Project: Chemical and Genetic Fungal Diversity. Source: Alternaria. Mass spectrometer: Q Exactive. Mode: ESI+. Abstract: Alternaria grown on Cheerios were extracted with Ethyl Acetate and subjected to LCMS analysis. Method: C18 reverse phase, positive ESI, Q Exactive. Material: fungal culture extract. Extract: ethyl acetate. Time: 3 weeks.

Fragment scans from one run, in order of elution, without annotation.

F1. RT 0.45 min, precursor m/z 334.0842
(293.0579, 1.00); (288.0523, 0.90); (270.0417, 0.78); (311.0681, 0.26); (257.0802, 0.13); (158.9734, 0.11); (294.0614, 0.08); (252.0306, 0.08); (289.0545, 0.08); (334.0844, 0.06); (271.0440, 0.06); (176.9843, 0.06)

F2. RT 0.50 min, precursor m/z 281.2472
(69.0699, 1.00); (83.0854, 0.89); (97.1011, 0.88); (95.0854, 0.67); (245.2261, 0.66); (136.0617, 0.62); (81.0698, 0.60); (263.2367, 0.49); (109.1010, 0.48); (111.1167, 0.38); (120.0806, 0.37); (55.0545, 0.36); (57.0701, 0.36); (133.1009, 0.35); (147.1165, 0.32); (121.1010, 0.30); (67.0542, 0.30); (119.0853, 0.29)

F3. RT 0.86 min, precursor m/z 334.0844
(293.0576, 1.00); (288.0522, 0.73); (270.0417, 0.62); (221.0804, 0.44); (311.0681, 0.25); (257.0805, 0.10); (222.0840, 0.10); (294.0613, 0.09); (211.0959, 0.08); (334.0856, 0.08); (158.9736, 0.07); (212.0993, 0.07); (111.0437, 0.07); (252.0309, 0.07); (289.0553, 0.05); (176.9841, 0.05); (271.0429, 0.04)

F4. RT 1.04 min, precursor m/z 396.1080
(261.0728, 1.00); (158.0242, 0.16); (396.1071, 0.11); (311.0551, 0.11); (262.0768, 0.07)

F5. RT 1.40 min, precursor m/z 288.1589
(288.1587, 1.00); (224.0000, 0.61); (247.0159, 0.24); (113.0594, 0.16); (242.0105, 0.15); (271.0594, 0.12); (243.0647, 0.06); (225.0028, 0.05); (177.9947, 0.04); (196.0054, 0.03); (215.0698, 0.03); (165.0545, 0.03); (248.0189, 0.03); (205.9888, 0.03)

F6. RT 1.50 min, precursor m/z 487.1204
(277.0676, 1.00); (233.0416, 0.57); (102.0912, 0.11); (278.0708, 0.06)

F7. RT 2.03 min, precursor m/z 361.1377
(271.0809, 1.00); (199.0362, 0.74); (254.0781, 0.71); (228.0753, 0.50); (272.0880, 0.47); (320.1095, 0.44); (213.0517, 0.34); (302.0990, 0.32); (116.1067, 0.13); (270.0732, 0.12); (161.0569, 0.08); (255.0812, 0.07); (200.0405, 0.06); (229.0794, 0.05); (211.0721, 0.05); (210.0644, 0.05); (253.0703, 0.04)

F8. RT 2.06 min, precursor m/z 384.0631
(292.0259, 1.00); (320.0207, 0.93); (246.0205, 0.83); (223.0047, 0.80); (264.0312, 0.69); (343.0366, 0.59); (302.0101, 0.51); (274.0154, 0.43); (241.0152, 0.41); (234.0208, 0.23); (361.0472, 0.22); (315.0420, 0.22); (338.0313, 0.20); (262.0154, 0.18); (208.9891, 0.17); (232.0051, 0.15); (290.0104, 0.15); (252.0311, 0.12)

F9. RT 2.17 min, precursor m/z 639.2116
(252.0600, 1.00); (192.0027, 0.89); (342.0913, 0.44); (221.0417, 0.43); (239.0522, 0.38); (240.0599, 0.33); (197.0544, 0.24); (62.9818, 0.23); (222.0491, 0.13); (87.9767, 0.13); (179.0439, 0.12); (195.0388, 0.09); (210.0496, 0.07); (253.0632, 0.06); (237.0366, 0.04); (238.0443, 0.04)

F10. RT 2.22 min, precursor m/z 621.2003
(192.0028, 1.00); (252.0602, 0.76); (221.0418, 0.50); (239.0523, 0.44); (62.9818, 0.27); (240.0598, 0.25); (197.0545, 0.22); (342.0916, 0.18); (87.9768, 0.13); (222.0491, 0.13); (179.0440, 0.13); (195.0388, 0.09); (210.0496, 0.09); (238.0452, 0.05); (193.0064, 0.04); (320.0201, 0.04); (271.0430, 0.04)

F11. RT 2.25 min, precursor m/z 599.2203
(271.0808, 1.00); (320.1093, 0.85); (272.0884, 0.54); (302.0991, 0.53); (254.0780, 0.52); (199.0363, 0.44); (228.0749, 0.42); (213.0521, 0.25); (270.0727, 0.13); (69.9671, 0.07); (69.9714, 0.07)

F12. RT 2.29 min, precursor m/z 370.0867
(62.9818, 1.00); (90.9765, 0.46); (324.0808, 0.32); (208.0963, 0.28); (147.0801, 0.13); (87.9767, 0.11); (189.0908, 0.10); (224.0908, 0.09); (176.0702, 0.09); (306.0698, 0.08); (161.0593, 0.07); (328.0286, 0.07); (302.0986, 0.05); (187.0755, 0.05); (310.0170, 0.05); (148.0393, 0.05); (248.0920, 0.04); (202.0861, 0.04)

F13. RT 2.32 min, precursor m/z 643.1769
(306.0641, 1.00); (288.0536, 0.49); (278.0693, 0.48); (225.0428, 0.48); (324.0746, 0.46); (260.0587, 0.38); (304.0481, 0.37); (263.0588, 0.32); (322.0588, 0.31); (276.0540, 0.30); (186.0069, 0.25); (211.0273, 0.24); (188.0229, 0.20); (294.0647, 0.17); (56.9649, 0.16); (258.0430, 0.16); (261.0414, 0.15); (279.0519, 0.14)

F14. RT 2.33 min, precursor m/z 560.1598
(422.1173, 1.00); (519.1332, 0.92); (537.1443, 0.63); (290.0591, 0.52); (394.1240, 0.47); (365.0818, 0.46); (325.1006, 0.46); (261.0731, 0.45); (351.1165, 0.41); (187.0749, 0.40); (404.1074, 0.38); (278.0996, 0.38); (379.1074, 0.27); (315.0554, 0.25); (336.0811, 0.24); (491.1361, 0.24); (434.1049, 0.22); (419.0939, 0.21)

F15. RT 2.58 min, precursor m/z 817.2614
(420.1252, 1.00); (402.1147, 0.25); (253.0702, 0.13); (421.1286, 0.12); (372.1042, 0.11); (254.0777, 0.07); (302.0990, 0.04); (141.0155, 0.04)

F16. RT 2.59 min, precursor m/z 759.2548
(420.1252, 1.00); (362.1200, 0.42); (402.1147, 0.26); (253.0703, 0.13); (421.1286, 0.12); (372.1040, 0.10); (302.0991, 0.07); (254.0777, 0.07); (363.1230, 0.05); (141.0155, 0.05)

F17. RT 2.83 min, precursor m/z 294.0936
(257.0803, 1.00); (294.0945, 0.69); (275.0914, 0.31); (258.0837, 0.30); (229.0855, 0.24); (276.0867, 0.15); (95.0490, 0.09); (201.0907, 0.08); (239.0701, 0.07); (176.0326, 0.06); (231.1014, 0.06); (213.0907, 0.05); (230.0889, 0.05); (275.0650, 0.05); (69.0335, 0.05); (234.1117, 0.04); (203.0931, 0.04)

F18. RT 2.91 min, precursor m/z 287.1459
(163.0722, 1.00); (181.0828, 0.27); (113.0594, 0.25); (151.0723, 0.21); (225.1089, 0.14); (195.0981, 0.13); (165.0882, 0.07); (268.1539, 0.05); (165.0543, 0.04)

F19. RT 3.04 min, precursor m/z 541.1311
(291.0832, 1.00); (273.0364, 0.94); (305.0988, 0.20); (259.0570, 0.08); (292.0865, 0.07); (274.0400, 0.06)

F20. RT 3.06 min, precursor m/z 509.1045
(273.0363, 1.00); (259.0569, 0.91); (215.0309, 0.18); (258.0730, 0.12); (274.0396, 0.07); (260.0601, 0.06)

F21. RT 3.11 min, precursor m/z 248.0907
(248.0891, 1.00); (188.0701, 0.15); (202.0861, 0.12); (161.0593, 0.10); (159.0914, 0.10); (201.1021, 0.09); (230.0803, 0.07); (133.0645, 0.07); (177.0544, 0.06); (220.0963, 0.05); (130.0649, 0.04); (187.0733, 0.04); (70.0650, 0.04); (120.0806, 0.04); (189.0736, 0.04); (174.0909, 0.03); (159.0797, 0.03); (178.0857, 0.03)

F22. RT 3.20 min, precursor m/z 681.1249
(351.0498, 1.00); (353.0666, 0.27); (352.0529, 0.14); (259.0571, 0.07)

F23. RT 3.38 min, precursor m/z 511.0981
(275.0310, 1.00); (259.0573, 0.37); (260.0608, 0.07); (276.0342, 0.06); (274.1042, 0.05)

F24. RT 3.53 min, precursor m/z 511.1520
(273.0685, 1.00); (261.0728, 0.13); (221.0803, 0.11); (274.0719, 0.11); (239.0910, 0.08)

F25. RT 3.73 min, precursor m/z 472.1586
(235.0596, 1.00); (165.0543, 0.32); (221.0804, 0.26); (236.0630, 0.13); (304.0675, 0.10); (332.0629, 0.09); (194.0809, 0.08); (238.1069, 0.08); (331.0590, 0.08); (303.0639, 0.07); (107.0489, 0.06); (237.0636, 0.05); (276.0732, 0.04)

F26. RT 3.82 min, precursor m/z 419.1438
(264.0860, 1.00); (282.0965, 0.84); (247.0594, 0.18); (193.0728, 0.11); (283.0997, 0.08); (265.0897, 0.08); (219.0647, 0.07); (177.0542, 0.06); (218.0806, 0.06)

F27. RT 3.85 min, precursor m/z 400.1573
(337.1586, 1.00); (217.0915, 0.67); (356.1669, 0.56); (338.1596, 0.32); (400.1563, 0.27); (310.1617, 0.15); (382.1451, 0.12); (216.0837, 0.10); (357.1703, 0.07); (232.0785, 0.07); (218.0965, 0.07); (354.1514, 0.06); (190.0683, 0.06); (234.0580, 0.05); (259.1018, 0.05)

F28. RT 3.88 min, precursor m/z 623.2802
(387.2131, 1.00); (247.1663, 0.35); (388.2166, 0.19); (259.0573, 0.06); (248.1697, 0.04)

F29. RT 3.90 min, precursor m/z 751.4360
(387.2130, 1.00); (247.1662, 0.27); (388.2165, 0.13)

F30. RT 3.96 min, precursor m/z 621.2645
(387.2133, 1.00); (247.1664, 0.29); (257.0417, 0.18); (388.2167, 0.12); (259.0572, 0.04)

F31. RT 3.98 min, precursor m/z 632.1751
(632.1746, 1.00); (353.0658, 0.26); (337.1584, 0.07); (295.0240, 0.06); (207.9797, 0.05); (254.0780, 0.04); (243.0622, 0.04); (266.0215, 0.04); (302.0991, 0.04); (257.0415, 0.04); (381.0968, 0.03); (335.0552, 0.03); (247.0574, 0.03); (262.0806, 0.03); (221.0803, 0.02); (354.0691, 0.02); (273.0730, 0.02); (351.0499, 0.02)

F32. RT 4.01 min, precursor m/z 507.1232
(257.0415, 1.00); (273.0728, 0.36); (403.2383, 0.24); (294.1495, 0.18); (293.1464, 0.13); (507.1164, 0.13); (269.1493, 0.09); (237.0752, 0.08); (434.0890, 0.07); (241.1539, 0.07); (421.2486, 0.07); (490.1692, 0.06); (165.0544, 0.06); (219.0648, 0.06); (258.0447, 0.05); (69.0335, 0.05); (402.2363, 0.05); (463.0909, 0.05)

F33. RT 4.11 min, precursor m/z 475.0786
(475.0785, 1.00); (237.0751, 0.11); (219.0647, 0.06); (238.0785, 0.05); (375.1301, 0.05); (220.0680, 0.03); (221.0809, 0.03); (193.0492, 0.02); (457.1478, 0.02); (177.1019, 0.01); (194.0526, 0.01); (421.0704, 0.01); (191.0701, 0.01); (239.0809, 0.01); (69.0334, 0.01); (307.1166, 0.01); (376.1350, 0.01); (163.0753, 0.01)

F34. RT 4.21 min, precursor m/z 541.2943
(207.0984, 1.00); (177.0879, 0.92); (283.1506, 0.55); (195.0985, 0.20); (301.1610, 0.16); (165.0880, 0.15); (253.1401, 0.05); (269.1349, 0.04)

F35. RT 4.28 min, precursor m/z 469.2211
(120.0805, 1.00); (469.2177, 0.80); (162.0910, 0.46); (285.1454, 0.27); (451.2071, 0.14); (267.1351, 0.09); (190.0858, 0.08); (166.0857, 0.07); (433.1974, 0.07); (208.0964, 0.07); (121.0839, 0.05); (262.1069, 0.05)

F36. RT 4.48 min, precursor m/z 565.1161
(565.1154, 1.00); (261.0728, 0.41); (247.0572, 0.18); (327.0323, 0.13); (262.0795, 0.08); (507.0744, 0.05); (489.0632, 0.05); (250.0441, 0.03); (243.0621, 0.02); (326.0248, 0.02); (184.0729, 0.02)

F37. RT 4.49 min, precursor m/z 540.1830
(261.0728, 1.00); (377.2287, 0.24); (259.0573, 0.17); (260.0606, 0.11); (378.2323, 0.07); (262.0763, 0.06); (177.0880, 0.06); (207.0985, 0.05); (271.0810, 0.05)

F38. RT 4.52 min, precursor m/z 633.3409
(207.0985, 1.00); (177.0879, 0.79); (163.0723, 0.48); (283.1507, 0.42); (239.1246, 0.29); (225.1089, 0.20); (378.2355, 0.19); (269.1351, 0.18); (301.1610, 0.17); (195.0986, 0.15); (253.1400, 0.13); (520.3090, 0.10); (100.1118, 0.08); (165.0882, 0.07); (559.3448, 0.06); (315.1775, 0.06); (208.1021, 0.06); (319.1997, 0.06)

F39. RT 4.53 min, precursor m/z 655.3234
(337.1586, 1.00); (563.2756, 0.49); (369.1847, 0.39); (217.0804, 0.32); (249.1066, 0.32); (261.1066, 0.30); (293.1326, 0.28); (325.1587, 0.22); (607.3021, 0.22); (595.3020, 0.15); (531.2499, 0.12); (367.1689, 0.09); (564.2790, 0.07); (338.1617, 0.06); (625.3109, 0.04)

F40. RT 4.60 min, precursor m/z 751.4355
(387.2130, 1.00); (247.1663, 0.21); (388.2165, 0.13)

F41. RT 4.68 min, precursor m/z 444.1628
(165.0543, 1.00); (188.0702, 0.15); (155.0699, 0.15); (146.0597, 0.10); (166.0578, 0.06); (132.0806, 0.04)

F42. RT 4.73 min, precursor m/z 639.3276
(639.3277, 1.00); (337.1585, 0.32); (293.1327, 0.16); (369.1846, 0.14); (249.1064, 0.11); (177.0880, 0.10); (207.0984, 0.09); (165.0880, 0.09); (413.2108, 0.08); (261.1065, 0.07); (607.3021, 0.05); (195.0987, 0.05); (534.2497, 0.05); (310.1476, 0.04); (381.1849, 0.04); (325.1585, 0.04); (575.2747, 0.03); (281.1326, 0.03)

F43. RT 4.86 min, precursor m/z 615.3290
(207.0984, 1.00); (177.0879, 0.95); (163.0722, 0.93); (283.1507, 0.48); (195.0985, 0.47); (225.1089, 0.45); (165.0880, 0.31); (239.1245, 0.26); (301.1610, 0.18); (253.1401, 0.14); (269.1348, 0.08); (271.1508, 0.07); (208.1013, 0.05); (377.2132, 0.05); (209.1139, 0.04); (237.1086, 0.04)

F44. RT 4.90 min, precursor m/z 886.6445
(452.3106, 1.00); (100.1118, 0.93); (212.1276, 0.54); (184.1328, 0.18); (314.2681, 0.14); (453.3135, 0.12); (325.2116, 0.05); (332.2785, 0.05); (70.0649, 0.04)

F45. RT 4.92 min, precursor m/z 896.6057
(314.2679, 1.00); (332.2784, 0.41); (268.2628, 0.27); (250.2522, 0.27); (296.2575, 0.25); (74.0235, 0.09); (315.2711, 0.09)

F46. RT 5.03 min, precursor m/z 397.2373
(93.0697, 1.00); (397.2391, 0.94); (201.1270, 0.84); (107.0853, 0.84); (379.2267, 0.80); (109.0646, 0.71); (95.0853, 0.66); (119.0853, 0.62); (227.1426, 0.61); (333.2197, 0.60); (209.1323, 0.56); (361.2149, 0.56); (171.1164, 0.56); (135.0801, 0.53); (159.1164, 0.53); (334.0587, 0.52); (157.1009, 0.51); (183.1163, 0.50)

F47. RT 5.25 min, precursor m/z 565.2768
(237.0752, 1.00); (565.2757, 0.68); (425.2295, 0.51); (219.0646, 0.21); (277.1063, 0.13); (426.2325, 0.08); (193.0492, 0.07); (123.0438, 0.06); (238.0787, 0.06); (195.0284, 0.06); (423.2152, 0.06); (194.1172, 0.06); (329.2106, 0.05); (109.1010, 0.05); (547.2682, 0.04)

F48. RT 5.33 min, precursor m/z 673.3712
(177.0879, 1.00); (207.0984, 0.96); (283.1507, 0.47); (301.1611, 0.11); (253.1401, 0.05); (208.1017, 0.05)

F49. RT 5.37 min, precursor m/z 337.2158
(263.1789, 1.00); (223.1477, 0.68); (337.2189, 0.60); (264.1860, 0.50); (249.1632, 0.37); (291.2097, 0.24); (319.2037, 0.22); (209.1320, 0.21); (235.1475, 0.21); (240.9663, 0.21); (113.0594, 0.20); (221.1322, 0.18); (250.1703, 0.17); (251.1783, 0.17); (69.0698, 0.16); (261.1632, 0.12); (281.1528, 0.11); (222.1394, 0.11)

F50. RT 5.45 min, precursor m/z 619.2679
(619.2689, 1.00); (337.1585, 0.29); (177.0879, 0.15); (207.0984, 0.13); (381.1845, 0.13); (590.3779, 0.07); (259.0572, 0.05); (283.1512, 0.04); (416.2775, 0.04); (477.2935, 0.03); (302.1909, 0.03); (415.2755, 0.02); (338.1615, 0.02); (383.1999, 0.02); (587.2414, 0.02); (303.1933, 0.02); (261.1068, 0.02); (301.1874, 0.02)

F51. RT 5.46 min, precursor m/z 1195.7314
(616.3647, 1.00); (602.3502, 0.63); (617.3678, 0.15); (603.3533, 0.09)

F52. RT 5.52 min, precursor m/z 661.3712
(207.0984, 1.00); (177.0879, 0.85); (283.1507, 0.73); (301.1611, 0.17); (315.1768, 0.07); (284.1533, 0.05); (253.1401, 0.05); (269.1349, 0.05); (208.1018, 0.04); (239.1247, 0.04); (163.0723, 0.04)

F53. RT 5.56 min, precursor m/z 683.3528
(337.1586, 1.00); (369.1844, 0.21); (683.3536, 0.18); (338.1614, 0.08)

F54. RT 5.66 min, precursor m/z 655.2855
(259.0570, 1.00); (655.2852, 0.61); (260.0603, 0.06)

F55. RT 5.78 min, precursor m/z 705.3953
(207.0984, 1.00); (177.0878, 0.95); (283.1505, 0.52); (301.1611, 0.12); (377.2133, 0.06); (253.1400, 0.05); (208.1020, 0.05)

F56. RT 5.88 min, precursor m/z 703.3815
(207.0984, 1.00); (177.0878, 0.99); (283.1506, 0.48); (301.1610, 0.12); (253.1401, 0.06); (377.2133, 0.06); (208.1017, 0.05)

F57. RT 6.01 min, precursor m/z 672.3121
(672.3129, 1.00); (393.2025, 0.23); (302.0991, 0.11); (382.1640, 0.04); (255.1375, 0.04); (394.2061, 0.03); (235.1478, 0.03); (437.1909, 0.03); (364.1523, 0.03); (305.1885, 0.02); (305.1499, 0.02); (214.0466, 0.02); (333.1832, 0.02); (177.0883, 0.02); (353.1235, 0.01); (347.1977, 0.01); (271.0817, 0.01); (383.1690, 0.01)

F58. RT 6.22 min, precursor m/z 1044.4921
(1044.4918, 1.00); (782.3222, 0.17); (417.2137, 0.14); (765.3797, 0.11); (606.2531, 0.10); (302.0989, 0.07); (329.1101, 0.06); (488.2506, 0.06); (328.1509, 0.06); (243.1098, 0.06); (869.3785, 0.06); (608.2200, 0.06); (697.3186, 0.05); (813.3638, 0.05); (459.2243, 0.05); (534.2625, 0.05); (651.3126, 0.05); (228.0988, 0.04)

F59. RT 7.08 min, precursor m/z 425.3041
(173.0957, 1.00); (69.0698, 0.90); (425.3069, 0.85); (95.0853, 0.72); (81.0697, 0.71); (71.0491, 0.60); (83.0853, 0.54); (407.2940, 0.53); (107.0852, 0.50); (109.1010, 0.36); (123.1166, 0.30); (99.0802, 0.26); (121.1009, 0.26); (243.1373, 0.24); (71.0854, 0.22); (174.0990, 0.21); (265.1581, 0.19); (57.0700, 0.19)

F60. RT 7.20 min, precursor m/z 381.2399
(381.2391, 1.00); (239.1786, 0.16); (95.0853, 0.14); (119.0854, 0.14); (109.1010, 0.14); (81.0698, 0.14); (69.0698, 0.13); (157.1007, 0.12); (211.1476, 0.12); (314.1740, 0.12); (93.0697, 0.12); (229.1578, 0.12); (145.1010, 0.11); (187.1477, 0.11); (197.1317, 0.11); (338.2108, 0.10); (107.0853, 0.10); (159.0802, 0.09)

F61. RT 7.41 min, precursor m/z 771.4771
(771.4775, 1.00); (631.4310, 0.48); (632.4341, 0.13); (369.2026, 0.11); (425.2650, 0.11); (184.0730, 0.06); (229.1560, 0.05); (163.0362, 0.03); (407.2546, 0.03)

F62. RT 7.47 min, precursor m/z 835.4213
(835.4227, 1.00); (357.1411, 0.77); (459.2242, 0.69); (285.1203, 0.65); (531.2460, 0.42); (257.0891, 0.32); (530.2615, 0.14); (460.2273, 0.11); (358.1454, 0.11); (560.2712, 0.10); (391.1622, 0.10); (463.1826, 0.09); (181.0706, 0.08); (356.1324, 0.08); (532.2493, 0.08); (767.3586, 0.07); (387.1646, 0.06); (252.1077, 0.05)

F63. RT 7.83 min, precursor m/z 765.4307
(369.2026, 1.00); (765.4258, 0.24); (229.1558, 0.23); (370.2057, 0.14); (163.0362, 0.14); (120.9659, 0.12); (426.2361, 0.04)

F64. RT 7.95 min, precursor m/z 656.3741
(377.2653, 1.00); (271.0809, 0.47); (199.0362, 0.32); (272.0886, 0.29); (254.0782, 0.28); (302.0991, 0.25); (228.0753, 0.23); (213.0517, 0.13); (378.2685, 0.12); (270.0733, 0.05); (161.0570, 0.04)

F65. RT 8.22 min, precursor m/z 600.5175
(600.5146, 1.00); (582.5076, 0.81); (522.4868, 0.71); (81.0698, 0.61); (95.0854, 0.56); (67.0542, 0.48); (284.2578, 0.32); (476.4811, 0.28); (109.1010, 0.26); (69.0698, 0.26); (250.2525, 0.22); (504.4762, 0.21); (83.0854, 0.20); (583.5107, 0.19); (93.0697, 0.19); (121.1010, 0.15); (296.2577, 0.15); (523.4911, 0.15)

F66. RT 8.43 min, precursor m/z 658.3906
(379.2808, 1.00); (271.0809, 0.62); (272.0884, 0.37); (302.0990, 0.36); (254.0781, 0.34); (199.0362, 0.34); (228.0752, 0.26); (213.0518, 0.15); (380.2842, 0.12); (270.0730, 0.09); (519.4592, 0.08); (259.1686, 0.06); (343.1257, 0.06); (561.5063, 0.05); (312.1073, 0.05); (161.0571, 0.04)

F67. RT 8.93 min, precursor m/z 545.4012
(177.0879, 1.00); (207.0984, 0.56); (283.1506, 0.14); (253.1401, 0.13); (329.1922, 0.08); (437.3219, 0.04); (169.0425, 0.04); (219.0647, 0.04)

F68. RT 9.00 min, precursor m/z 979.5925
(979.5922, 1.00); (699.3528, 0.43); (537.3020, 0.32); (700.3561, 0.09); (306.2782, 0.07); (817.5396, 0.05); (538.3062, 0.05); (365.1043, 0.04); (421.1302, 0.02); (347.0937, 0.02); (575.5021, 0.02)

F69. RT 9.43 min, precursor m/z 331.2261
(109.1010, 1.00); (313.2153, 0.58); (331.2291, 0.52); (141.0544, 0.48); (135.1165, 0.44); (123.0438, 0.42); (191.1791, 0.40); (95.0489, 0.38); (121.1010, 0.36); (295.2046, 0.31); (95.0854, 0.30); (81.0697, 0.26); (189.1633, 0.24); (107.0854, 0.22); (149.1321, 0.17); (93.0698, 0.16); (69.0699, 0.16); (221.1158, 0.16)

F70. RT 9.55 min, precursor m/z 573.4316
(177.0878, 1.00); (207.0983, 0.53); (283.1506, 0.14); (253.1399, 0.11); (329.1921, 0.08); (465.3532, 0.04)

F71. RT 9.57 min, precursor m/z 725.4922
(725.4935, 1.00); (585.4473, 0.76); (306.2784, 0.37); (308.2938, 0.20); (586.4508, 0.18); (307.2818, 0.10); (309.2981, 0.05)

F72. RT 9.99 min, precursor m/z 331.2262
(109.1010, 1.00); (313.2149, 0.58); (191.1791, 0.48); (135.1166, 0.47); (141.0541, 0.41); (95.0490, 0.41); (123.0437, 0.34); (107.0853, 0.33); (295.2047, 0.32); (189.1631, 0.31); (81.0698, 0.30); (95.0853, 0.29); (121.1009, 0.26); (221.1160, 0.20); (93.0699, 0.18); (69.0698, 0.18); (70.0006, 0.16); (231.1374, 0.16)

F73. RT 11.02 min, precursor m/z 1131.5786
(912.4913, 1.00); (484.2133, 0.56); (412.1557, 0.55); (1131.5714, 0.47); (841.4412, 0.47); (502.2234, 0.37); (525.2393, 0.27); (769.3840, 0.21); (913.4949, 0.20); (430.1666, 0.18); (697.3100, 0.17); (465.1303, 0.17); (501.2162, 0.17); (869.4736, 0.16); (933.7135, 0.14); (410.1397, 0.12); (440.1876, 0.11); (609.2839, 0.09)

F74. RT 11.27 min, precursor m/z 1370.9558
(495.2644, 1.00); (663.4512, 0.91); (551.3271, 0.61); (607.3893, 0.54); (439.2018, 0.40); (664.4546, 0.37); (496.2680, 0.30); (552.3307, 0.21); (608.3928, 0.20); (383.1393, 0.13); (708.5082, 0.11); (440.2054, 0.11); (665.4580, 0.06); (497.2711, 0.04)
